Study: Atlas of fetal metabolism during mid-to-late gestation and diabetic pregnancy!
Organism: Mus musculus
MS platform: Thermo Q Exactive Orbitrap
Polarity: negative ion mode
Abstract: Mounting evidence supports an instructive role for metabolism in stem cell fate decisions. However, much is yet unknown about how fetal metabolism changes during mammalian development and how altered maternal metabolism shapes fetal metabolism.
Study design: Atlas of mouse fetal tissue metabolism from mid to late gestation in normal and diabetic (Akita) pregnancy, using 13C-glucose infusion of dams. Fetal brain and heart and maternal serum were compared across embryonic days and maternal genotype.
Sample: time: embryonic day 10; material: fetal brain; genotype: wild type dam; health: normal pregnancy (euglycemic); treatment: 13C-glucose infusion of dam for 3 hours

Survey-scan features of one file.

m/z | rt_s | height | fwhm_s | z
215.127 | 220 | 3.8e4 | 63 | -
400.995 | 220 | 3.0e4 | 22 | -
103.052 | 220 | 2.9e4 | 25 | -
370.953 | 220 | 2.7e4 | 22 | -
344.144 | 220 | 2.7e4 | 60 | -
306.025 | 220 | 2.5e4 | 22 | -
422.071 | 220 | 2.0e4 | 19 | -
138.999 | 220 | 1.5e4 | 16 | -
612.082 | 220 | 1.5e4 | 16 | -
371.036 | 220 | 1.2e4 | 13 | -
103.049 | 223 | 9.4e4 | 19 | -
100.002 | 223 | 6.8e4 | 31 | -
182.956 | 223 | 6.2e4 | 50 | -
175.059 | 223 | 4.4e4 | 22 | -
301.071 | 223 | 3.3e4 | 25 | -
122.023 | 223 | 2.5e4 | 91 | -
378.009 | 223 | 2.2e4 | 13 | -
407.108 | 223 | 2.1e4 | 25 | -
193.049 | 223 | 1.6e4 | 16 | -
183.027 | 226 | 4.5e4 | 104 | -
339.981 | 226 | 3.8e4 | 41 | -
166.009 | 226 | 3.7e4 | 22 | -
190.016 | 226 | 3.1e4 | 32 | -
386.038 | 226 | 2.5e4 | 16 | -
285.079 | 226 | 2.2e4 | 16 | -
147.064 | 229 | 7.0e4 | 53 | -
400.159 | 229 | 5.3e4 | 22 | -
411.107 | 229 | 4.3e4 | 54 | -
103.030 | 229 | 2.8e4 | 47 | -
392.136 | 229 | 2.6e4 | 16 | -
179.010 | 229 | 2.3e4 | 16 | -
112.050 | 232 | 2.9e5 | 38 | -
193.080 | 232 | 9.4e4 | 51 | -
379.170 | 232 | 8.2e4 | 25 | -
103.041 | 232 | 7.9e4 | 19 | -
103.010 | 232 | 6.9e4 | 38 | -
181.025 | 232 | 5.2e4 | 57 | -
163.038 | 232 | 3.8e4 | 32 | -
174.054 | 232 | 3.7e4 | 34 | -
165.993 | 232 | 3.6e4 | 41 | -
74.023 | 232 | 3.5e4 | 35 | -
103.043 | 232 | 3.3e4 | 22 | -
369.131 | 232 | 3.2e4 | 22 | -
165.959 | 232 | 3.1e4 | 25 | -
168.012 | 236 | 2.3e5 | 38 | 1
235.071 | 236 | 1.9e5 | 22 | 1
296.098 | 236 | 1.0e5 | 48 | -
298.104 | 236 | 1.0e5 | 54 | -
79.955 | 236 | 8.0e4 | 73 | -
103.042 | 236 | 7.6e4 | 31 | -
164.056 | 236 | 6.8e4 | 32 | -
180.032 | 236 | 6.6e4 | 60 | -
164.046 | 236 | 6.5e4 | 22 | -
72.991 | 236 | 5.4e4 | 45 | -
164.014 | 236 | 4.4e4 | 22 | -
216.086 | 236 | 4.3e4 | 67 | -
82.952 | 236 | 4.3e4 | 19 | -
167.016 | 236 | 3.8e4 | 25 | -
203.031 | 236 | 3.6e4 | 22 | -
208.060 | 236 | 3.5e4 | 35 | -
439.072 | 236 | 3.0e4 | 13 | -
218.044 | 236 | 2.9e4 | 22 | -
236.172 | 236 | 1.6e4 | 60 | -
147.043 | 239 | 1.7e5 | 22 | -
316.119 | 239 | 1.5e5 | 19 | -
462.170 | 239 | 1.4e5 | 19 | -
150.021 | 239 | 1.1e5 | 45 | -
179.057 | 239 | 8.0e4 | 67 | -
183.041 | 239 | 5.4e4 | 32 | -
165.067 | 239 | 4.0e4 | 16 | -
248.052 | 239 | 2.9e4 | 19 | -
92.057 | 242 | 2.1e5 | 29 | -
92.038 | 242 | 2.0e5 | 22 | -
433.071 | 242 | 1.3e5 | 22 | -
88.955 | 242 | 1.1e5 | 26 | -
90.031 | 242 | 1.0e5 | 22 | -
350.107 | 242 | 8.6e4 | 51 | -
200.059 | 242 | 8.4e4 | 35 | -
164.093 | 242 | 7.0e4 | 22 | -
164.048 | 242 | 6.2e4 | 16 | -
204.062 | 242 | 5.9e4 | 12 | -
377.104 | 242 | 5.4e4 | 38 | -
327.022 | 242 | 4.5e4 | 12 | -
172.060 | 242 | 4.3e4 | 60 | -
394.090 | 242 | 4.1e4 | 25 | -
93.016 | 242 | 4.0e4 | 116 | -
375.158 | 242 | 2.3e4 | 32 | -
408.139 | 245 | 3.0e5 | 26 | 1
90.035 | 245 | 3.0e5 | 19 | -
193.060 | 245 | 2.9e5 | 32 | -
71.012 | 245 | 2.1e5 | 64 | -
115.019 | 245 | 1.6e5 | 32 | -
192.065 | 245 | 8.9e4 | 35 | -
425.118 | 245 | 8.3e4 | 26 | -
258.077 | 245 | 6.8e4 | 32 | -
199.037 | 245 | 6.2e4 | 45 | -
137.939 | 245 | 4.9e4 | 248 | -
437.065 | 245 | 4.3e4 | 29 | -
338.035 | 245 | 3.7e4 | 26 | -
178.070 | 245 | 3.7e4 | 19 | -
248.078 | 245 | 3.3e4 | 54 | -
164.125 | 245 | 3.2e4 | 28 | -
142.035 | 245 | 2.8e4 | 48 | -
89.090 | 248 | 1.7e5 | 16 | -
404.129 | 248 | 1.4e5 | 26 | -
179.054 | 248 | 7.9e4 | 29 | 2
454.147 | 248 | 5.8e4 | 26 | -
279.067 | 248 | 5.3e4 | 25 | -
211.007 | 248 | 4.0e4 | 32 | -
440.095 | 248 | 4.0e4 | 19 | -
168.057 | 248 | 2.9e4 | 63 | -
245.076 | 251 | 2.8e5 | 32 | -
188.050 | 251 | 2.1e5 | 32 | -
92.039 | 251 | 1.0e5 | 26 | -
361.073 | 251 | 8.3e4 | 38 | -
149.054 | 251 | 8.1e4 | 32 | -
341.078 | 251 | 7.7e4 | 29 | -
435.087 | 251 | 6.1e4 | 19 | -
265.043 | 251 | 5.9e4 | 26 | -
192.996 | 251 | 5.9e4 | 35 | -
377.140 | 251 | 5.9e4 | 48 | -
187.012 | 251 | 4.3e4 | 19 | -
164.034 | 251 | 4.2e4 | 38 | -
182.897 | 251 | 4.0e4 | 107 | -
193.049 | 251 | 3.8e4 | 51 | -
188.055 | 251 | 3.7e4 | 45 | -
481.191 | 251 | 3.3e4 | 23 | -
333.092 | 251 | 3.0e4 | 13 | -
210.079 | 251 | 2.6e4 | 229 | -
135.064 | 254 | 2.6e5 | 35 | -
359.123 | 254 | 2.0e5 | 51 | 1
93.034 | 254 | 1.1e5 | 32 | -
263.093 | 254 | 1.1e5 | 32 | -
233.082 | 254 | 9.0e4 | 26 | -
217.034 | 254 | 9.0e4 | 32 | -
390.113 | 254 | 8.9e4 | 23 | -
219.076 | 254 | 5.8e4 | 19 | -
133.030 | 254 | 5.3e4 | 41 | -
174.039 | 254 | 4.0e4 | 23 | -
362.076 | 254 | 4.0e4 | 32 | -
439.072 | 254 | 3.8e4 | 19 | -
165.021 | 254 | 3.3e4 | 23 | -
90.036 | 258 | 2.4e5 | 26 | -
288.984 | 258 | 2.4e5 | 35 | 1
270.974 | 258 | 1.2e5 | 35 | -
279.037 | 258 | 1.1e5 | 26 | -
223.038 | 258 | 1.1e5 | 23 | -
287.988 | 258 | 5.8e4 | 32 | -
182.937 | 258 | 5.8e4 | 54 | -
112.959 | 258 | 5.0e4 | 273 | -
220.145 | 258 | 3.3e4 | 141 | -
226.082 | 261 | 2.9e5 | 32 | 1
88.956 | 261 | 1.2e5 | 23 | -
339.048 | 261 | 1.1e5 | 13 | -
130.090 | 261 | 9.6e4 | 29 | -
174.075 | 261 | 8.2e4 | 38 | -
188.059 | 261 | 7.8e4 | 23 | -
166.060 | 261 | 7.0e4 | 45 | -
122.071 | 261 | 6.1e4 | 29 | -
413.165 | 261 | 5.6e4 | 26 | -
205.027 | 261 | 5.5e4 | 35 | -
291.994 | 261 | 5.3e4 | 26 | -
157.011 | 261 | 5.1e4 | 16 | -
145.012 | 261 | 4.9e4 | 38 | -
253.085 | 261 | 4.8e4 | 158 | -
162.021 | 261 | 4.4e4 | 35 | -
451.144 | 261 | 3.8e4 | 13 | -
246.079 | 261 | 3.0e4 | 16 | -
310.128 | 261 | 2.8e4 | 50 | -
89.034 | 264 | 2.7e5 | 32 | -
372.103 | 264 | 1.7e5 | 16 | -
130.092 | 264 | 1.1e5 | 28 | -
130.080 | 264 | 1.1e5 | 13 | -
291.088 | 264 | 9.2e4 | 16 | -
374.154 | 264 | 8.4e4 | 13 | -
172.956 | 264 | 7.8e4 | 26 | -
165.075 | 264 | 7.1e4 | 22 | -
158.080 | 264 | 6.2e4 | 41 | -
235.038 | 264 | 5.6e4 | 22 | -
181.016 | 264 | 4.9e4 | 19 | -
170.100 | 264 | 4.7e4 | 48 | -
229.092 | 264 | 4.7e4 | 29 | -
281.034 | 264 | 4.0e4 | 26 | -
78.994 | 264 | 3.3e4 | 22 | -
170.078 | 264 | 3.1e4 | 19 | -
151.979 | 264 | 3.0e4 | 25 | -
151.995 | 264 | 3.0e4 | 19 | -
461.150 | 264 | 2.6e4 | 13 | -
92.036 | 267 | 2.4e5 | 32 | -
130.040 | 267 | 1.5e5 | 13 | -
224.021 | 267 | 1.3e5 | 38 | -
132.090 | 267 | 8.1e4 | 38 | -
196.071 | 267 | 6.1e4 | 35 | -
217.051 | 267 | 5.4e4 | 19 | -
130.065 | 267 | 5.1e4 | 13 | -
130.093 | 267 | 4.2e4 | 31 | -
185.080 | 267 | 3.8e4 | 50 | -
363.088 | 267 | 3.7e4 | 19 | -
418.163 | 267 | 3.7e4 | 22 | -
173.982 | 267 | 3.6e4 | 28 | -
346.117 | 267 | 3.1e4 | 25 | -
184.987 | 267 | 2.4e4 | 128 | -
130.091 | 270 | 1.5e5 | 31 | -
308.072 | 270 | 1.5e5 | 16 | -
115.002 | 270 | 8.4e4 | 16 | -
130.124 | 270 | 7.1e4 | 41 | -
182.954 | 270 | 7.0e4 | 32 | -
309.066 | 270 | 5.5e4 | 19 | -
385.090 | 270 | 4.2e4 | 32 | -
144.044 | 270 | 4.0e4 | 25 | -
792.535 | 270 | 2.8e4 | 31 | -
269.247 | 270 | 1.7e4 | 78 | -
281.097 | 274 | 1.7e5 | 16 | -
130.102 | 274 | 1.5e5 | 35 | -
130.070 | 274 | 1.1e5 | 25 | -
130.046 | 274 | 9.2e4 | 19 | -
270.101 | 274 | 7.4e4 | 28 | -
236.978 | 274 | 7.4e4 | 16 | -
131.083 | 274 | 7.1e4 | 35 | -
370.090 | 274 | 5.4e4 | 19 | -
130.105 | 274 | 4.6e4 | 25 | -
235.952 | 274 | 4.4e4 | 16 | -
130.099 | 274 | 2.9e4 | 19 | -
286.089 | 274 | 1.9e4 | 28 | -
160.096 | 277 | 1.9e5 | 34 | -
158.117 | 277 | 1.6e5 | 31 | 1
273.075 | 277 | 1.3e5 | 22 | -
283.087 | 277 | 8.8e4 | 19 | -
294.093 | 277 | 6.4e4 | 16 | -
300.118 | 277 | 5.3e4 | 19 | -
213.011 | 277 | 5.0e4 | 22 | -
339.121 | 277 | 3.7e4 | 31 | -
131.044 | 277 | 3.6e4 | 34 | -
444.196 | 277 | 3.4e4 | 22 | -
399.077 | 277 | 3.4e4 | 16 | -
123.900 | 277 | 3.3e4 | 132 | -
239.986 | 277 | 3.2e4 | 13 | -
282.279 | 277 | 3.1e4 | 115 | -
302.060 | 277 | 2.0e4 | 22 | -
253.030 | 277 | 1.9e4 | 22 | -
176.055 | 280 | 2.6e5 | 34 | 1
231.097 | 280 | 1.7e5 | 31 | 1
264.107 | 280 | 1.7e5 | 34 | 1
250.066 | 280 | 9.2e4 | 19 | -
201.111 | 280 | 6.6e4 | 41 | -
411.125 | 280 | 6.2e4 | 35 | -
179.065 | 280 | 5.6e4 | 31 | -
348.089 | 280 | 5.2e4 | 28 | -
150.015 | 280 | 4.2e4 | 31 | -
322.113 | 280 | 3.2e4 | 28 | -
182.973 | 280 | 2.9e4 | 115 | -
256.066 | 280 | 2.4e4 | 16 | -
130.072 | 280 | 2.3e4 | 19 | -
204.114 | 280 | 2.3e4 | 22 | -
142.994 | 280 | 2.2e4 | 37 | -
101.979 | 280 | 2.0e4 | 16 | -
130.068 | 283 | 1.3e5 | 25 | -
136.006 | 283 | 9.1e4 | 34 | -
184.096 | 283 | 7.4e4 | 37 | -
130.096 | 283 | 6.0e4 | 28 | -
130.077 | 283 | 5.4e4 | 25 | -
158.018 | 283 | 4.2e4 | 28 | -
220.117 | 283 | 4.2e4 | 37 | -
130.106 | 283 | 3.2e4 | 34 | -
182.979 | 283 | 2.7e4 | 19 | -
130.013 | 283 | 2.6e4 | 31 | -
208.027 | 283 | 2.4e4 | 25 | -
229.058 | 283 | 2.4e4 | 19 | -
182.945 | 283 | 2.2e4 | 40 | -
169.121 | 283 | 1.9e4 | 81 | -
371.063 | 283 | 1.4e4 | 19 | -
157.015 | 286 | 1.7e5 | 28 | -
236.003 | 286 | 9.5e4 | 40 | -
130.126 | 286 | 6.8e4 | 19 | -
113.025 | 286 | 5.0e4 | 28 | -
390.113 | 286 | 4.1e4 | 28 | -
233.020 | 286 | 3.9e4 | 19 | -
418.181 | 286 | 3.6e4 | 59 | -
189.086 | 286 | 2.8e4 | 22 | -
183.030 | 286 | 2.7e4 | 25 | -
185.091 | 286 | 2.7e4 | 37 | -
128.049 | 286 | 2.7e4 | 34 | -
243.086 | 286 | 2.0e4 | 37 | -
130.929 | 286 | 1.8e4 | 78 | -
195.043 | 289 | 1.3e5 | 28 | 1
209.040 | 289 | 1.0e5 | 22 | 1
253.049 | 289 | 1.0e5 | 28 | -
296.072 | 289 | 7.3e4 | 28 | -
144.974 | 289 | 6.8e4 | 63 | -
342.121 | 289 | 6.6e4 | 19 | -
153.029 | 289 | 6.3e4 | 31 | -
244.030 | 289 | 6.2e4 | 19 | -
232.025 | 289 | 5.1e4 | 19 | -
148.061 | 289 | 4.9e4 | 31 | -
319.075 | 289 | 4.8e4 | 15 | -
148.036 | 289 | 4.4e4 | 19 | -
266.062 | 289 | 4.3e4 | 28 | -
127.049 | 289 | 3.8e4 | 31 | -
392.110 | 289 | 2.8e4 | 13 | -
215.102 | 289 | 2.7e4 | 34 | -
317.099 | 289 | 2.7e4 | 25 | -
290.123 | 289 | 2.6e4 | 28 | -
148.090 | 289 | 2.5e4 | 22 | -
198.053 | 289 | 2.2e4 | 15 | -
162.076 | 289 | 2.1e4 | 19 | -
169.085 | 289 | 2.0e4 | 82 | -
150.038 | 292 | 2.9e5 | 22 | 1
390.132 | 292 | 1.8e5 | 34 | 1
188.035 | 292 | 1.0e5 | 22 | -
231.022 | 292 | 7.3e4 | 22 | -
146.050 | 292 | 6.8e4 | 18 | -
168.026 | 292 | 6.5e4 | 28 | -
283.132 | 292 | 6.4e4 | 31 | -
265.121 | 292 | 6.1e4 | 19 | 1
145.997 | 292 | 6.0e4 | 19 | -
134.081 | 292 | 4.7e4 | 31 | -
147.994 | 292 | 3.1e4 | 15 | -
382.127 | 292 | 3.0e4 | 15 | -
82.028 | 292 | 2.9e4 | 31 | -
439.127 | 292 | 2.9e4 | 44 | -
317.077 | 292 | 2.7e4 | 22 | -
266.088 | 292 | 2.6e4 | 31 | -
182.011 | 292 | 2.5e4 | 25 | -
244.118 | 292 | 2.3e4 | 53 | -
199.096 | 292 | 2.2e4 | 94 | -
322.007 | 292 | 2.2e4 | 25 | -
245.113 | 292 | 1.9e4 | 19 | -
146.055 | 292 | 1.9e4 | 19 | -
201.086 | 292 | 1.8e4 | 28 | -
149.039 | 292 | 1.7e4 | 15 | -
177.039 | 292 | 1.7e4 | 31 | -
164.033 | 292 | 1.4e4 | 21 | -
176.091 | 292 | 1.4e4 | 15 | -
74.023 | 296 | 2.9e5 | 28 | -
293.098 | 296 | 1.8e5 | 21 | 1
98.023 | 296 | 1.4e5 | 38 | -
104.034 | 296 | 1.1e5 | 25 | -
146.039 | 296 | 9.6e4 | 18 | -
267.072 | 296 | 6.2e4 | 31 | -
147.041 | 296 | 5.0e4 | 28 | -
100.039 | 296 | 4.9e4 | 34 | -
137.023 | 296 | 4.7e4 | 38 | -
148.021 | 296 | 4.7e4 | 22 | -
187.083 | 296 | 3.3e4 | 25 | -
315.079 | 296 | 2.9e4 | 18 | -
291.082 | 296 | 2.8e4 | 18 | -
406.196 | 296 | 2.6e4 | 12 | -
384.176 | 296 | 1.9e4 | 15 | -
114.956 | 296 | 1.5e4 | 31 | -
216.086 | 296 | 1.4e4 | 28 | -
334.124 | 296 | 1.4e4 | 15 | -
234.097 | 296 | 1.3e4 | 18 | -
192.032 | 299 | 2.0e5 | 50 | -
126.903 | 299 | 1.4e5 | 25 | -
199.070 | 299 | 8.1e4 | 34 | -
357.132 | 299 | 4.3e4 | 28 | -
380.129 | 299 | 4.1e4 | 18 | -
146.068 | 299 | 3.7e4 | 15 | -
84.044 | 299 | 3.4e4 | 25 | -
209.022 | 299 | 3.3e4 | 22 | -
70.028 | 299 | 3.1e4 | 25 | -
350.118 | 299 | 3.1e4 | 18 | -
134.026 | 299 | 3.0e4 | 19 | -
366.102 | 299 | 2.7e4 | 28 | -
211.107 | 299 | 2.5e4 | 66 | -
450.222 | 299 | 2.3e4 | 16 | -
256.092 | 299 | 2.3e4 | 47 | -
288.058 | 299 | 2.2e4 | 12 | -
241.037 | 299 | 2.2e4 | 31 | -
139.013 | 299 | 1.7e4 | 34 | -
230.985 | 299 | 1.5e4 | 37 | -
320.160 | 302 | 2.7e5 | 19 | 1
414.168 | 302 | 1.3e5 | 28 | 1
337.042 | 302 | 1.1e5 | 25 | 1
171.039 | 302 | 6.2e4 | 25 | -
146.091 | 302 | 5.1e4 | 28 | -
176.000 | 302 | 3.2e4 | 22 | -
342.142 | 302 | 2.9e4 | 16 | -
372.115 | 302 | 2.6e4 | 19 | -
157.060 | 302 | 1.4e4 | 25 | -
225.063 | 305 | 2.1e5 | 28 | 1
182.055 | 305 | 1.3e5 | 19 | -
146.064 | 305 | 8.9e4 | 22 | -
180.032 | 305 | 6.1e4 | 22 | -
320.060 | 305 | 6.0e4 | 22 | -
146.026 | 305 | 5.3e4 | 16 | -
404.165 | 305 | 5.2e4 | 34 | -
429.151 | 305 | 4.7e4 | 16 | -
206.076 | 305 | 4.5e4 | 25 | -
116.049 | 305 | 3.3e4 | 25 | -
158.044 | 305 | 2.3e4 | 28 | -
185.055 | 305 | 2.2e4 | 31 | -
436.150 | 305 | 2.0e4 | 16 | -
339.085 | 305 | 1.9e4 | 15 | -
155.044 | 308 | 2.8e5 | 19 | 1
338.071 | 308 | 1.8e5 | 16 | -
346.089 | 308 | 9.9e4 | 16 | -
122.974 | 308 | 6.7e4 | 75 | -
182.990 | 308 | 6.2e4 | 206 | -
316.115 | 308 | 5.5e4 | 19 | -
